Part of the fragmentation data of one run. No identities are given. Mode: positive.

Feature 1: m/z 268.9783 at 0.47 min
220.168	3
220.189	4
242.297	2
268.978	100

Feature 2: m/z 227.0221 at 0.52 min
57.071	52
69.071	74
86.097	65
90.977	63
94.127	43
210.989	100
216.890	93

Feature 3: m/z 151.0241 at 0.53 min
59.968	29
67.055	38
79.055	31
81.071	63
93.071	25
95.050	30
95.086	71
105.070	26
107.086	43
109.065	66
109.102	52
116.967	39
123.081	65
142.140	27
151.025	100

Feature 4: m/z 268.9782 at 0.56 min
107.003	2
149.085	2
153.903	2
227.863	2
266.997	3
268.978	100

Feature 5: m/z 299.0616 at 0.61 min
73.047	5
91.058	4
194.968	3
283.029	15
285.028	10
299.061	100

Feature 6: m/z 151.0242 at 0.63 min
70.048	15
75.027	23
81.070	31
87.896	18
93.071	17
95.049	20
95.086	30
105.070	24
107.086	29
109.065	27
116.967	21
117.966	21
123.080	29
151.024	100

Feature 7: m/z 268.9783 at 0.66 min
179.795	2
222.763	3
268.978	100

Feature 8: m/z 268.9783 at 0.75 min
113.047	2
224.172	2
254.960	2
266.997	2
268.978	100

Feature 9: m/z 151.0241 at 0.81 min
75.995	26
81.070	52
100.024	65
100.860	28
105.004	35
105.070	27
107.851	27
118.035	34
123.081	41
128.019	95
146.030	65
151.024	100

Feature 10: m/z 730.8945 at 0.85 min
90.977	95
105.124	4
119.008	47
123.137	4
145.834	4
158.964	74
186.995	59
217.828	8
217.854	14
226.952	86
254.983	100
303.323	7
390.956	7

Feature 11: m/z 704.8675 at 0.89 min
90.977	95
92.981	10
158.964	69
160.969	15
226.951	100
227.955	10
228.956	38
303.332	6
362.925	4
364.931	4

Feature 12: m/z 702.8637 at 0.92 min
90.977	68
158.964	60
226.951	100
362.926	7

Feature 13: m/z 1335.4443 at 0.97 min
185.042	2
301.089	4
317.085	2
331.099	3
333.080	2
347.095	15
405.138	3
507.168	20
509.147	20
555.191	1
627.210	2
669.222	3
671.200	21
687.231	28
1155.378	6
1173.387	4
1317.422	2
1335.443	100

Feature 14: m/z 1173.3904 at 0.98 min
185.042	2
331.103	2
347.094	27
391.119	5
393.137	4
451.141	14
507.171	4
509.148	33
525.179	53
671.199	39
687.230	5
849.280	2
953.298	4
1011.342	6
1173.389	100

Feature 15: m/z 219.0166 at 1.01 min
61.011	5
80.946	3
116.966	12
130.982	22
144.998	22
158.954	4
159.013	100
176.970	5
203.142	13
219.017	9

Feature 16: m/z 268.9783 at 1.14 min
57.070	2
84.081	2
129.103	6
136.076	7
268.978	100

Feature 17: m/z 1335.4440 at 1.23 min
155.068	2
301.090	3
303.333	3
317.085	2
331.099	3
333.080	2
347.095	16
379.119	2
405.138	3
507.168	19
509.149	18
627.207	2
671.200	23
687.232	32
812.843	2
1155.389	5
1173.387	5
1335.444	100

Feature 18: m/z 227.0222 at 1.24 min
69.071	60
70.066	37
72.098	29
86.097	100
90.977	33
98.097	49
158.976	35

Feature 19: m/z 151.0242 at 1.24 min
61.011	11
73.047	56
91.058	100
95.086	5
109.101	4
120.941	3
136.037	3
151.024	10

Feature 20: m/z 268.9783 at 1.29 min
120.081	3
129.102	3
224.184	4
268.978	100

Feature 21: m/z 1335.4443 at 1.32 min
224.199	3
263.238	3
301.092	4
317.086	3
347.095	21
405.134	4
506.099	2
507.169	25
509.148	24
627.216	3
669.216	4
671.200	22
687.229	30
704.652	3
1155.378	4
1173.350	5
1335.443	100

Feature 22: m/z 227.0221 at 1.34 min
55.055	55
69.070	51
86.097	100
146.987	35
149.891	47
224.935	40

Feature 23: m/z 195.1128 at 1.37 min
179.081	36
180.089	100
195.112	96

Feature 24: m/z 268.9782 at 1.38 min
86.097	3
100.068	3
120.081	3
212.812	3
219.117	5
268.978	100

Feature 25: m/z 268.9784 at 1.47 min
74.029	3
74.097	5
86.097	4
110.071	3
136.075	4
220.176	6
268.978	100

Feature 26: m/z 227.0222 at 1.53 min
55.055	14
80.920	13
86.097	64
182.155	14
227.018	100

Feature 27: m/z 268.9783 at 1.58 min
136.076	3
182.909	3
266.998	4
268.978	100

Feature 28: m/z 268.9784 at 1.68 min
57.808	2
59.705	2
67.508	2
73.047	3
219.435	7
251.635	2
268.978	100

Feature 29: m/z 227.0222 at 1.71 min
57.071	23
69.070	30
86.097	91
191.984	22
227.021	100

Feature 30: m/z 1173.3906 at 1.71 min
88.014	5
224.203	6
262.049	4
267.930	5
277.198	4
347.094	28
451.140	17
509.147	34
525.179	66
671.198	31
937.347	6
1117.421	6
1173.390	100

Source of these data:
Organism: Calothrix sp. PCC 6303
Mass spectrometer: Q Exactive HF
Preparation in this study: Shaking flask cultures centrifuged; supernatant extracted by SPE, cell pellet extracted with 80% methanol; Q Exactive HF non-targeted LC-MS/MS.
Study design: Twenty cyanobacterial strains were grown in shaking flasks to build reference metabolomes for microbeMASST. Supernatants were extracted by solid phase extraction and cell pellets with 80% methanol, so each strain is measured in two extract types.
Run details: setting: shaking flask culture; extract: solid phase extraction; material: culture supernatant
Study: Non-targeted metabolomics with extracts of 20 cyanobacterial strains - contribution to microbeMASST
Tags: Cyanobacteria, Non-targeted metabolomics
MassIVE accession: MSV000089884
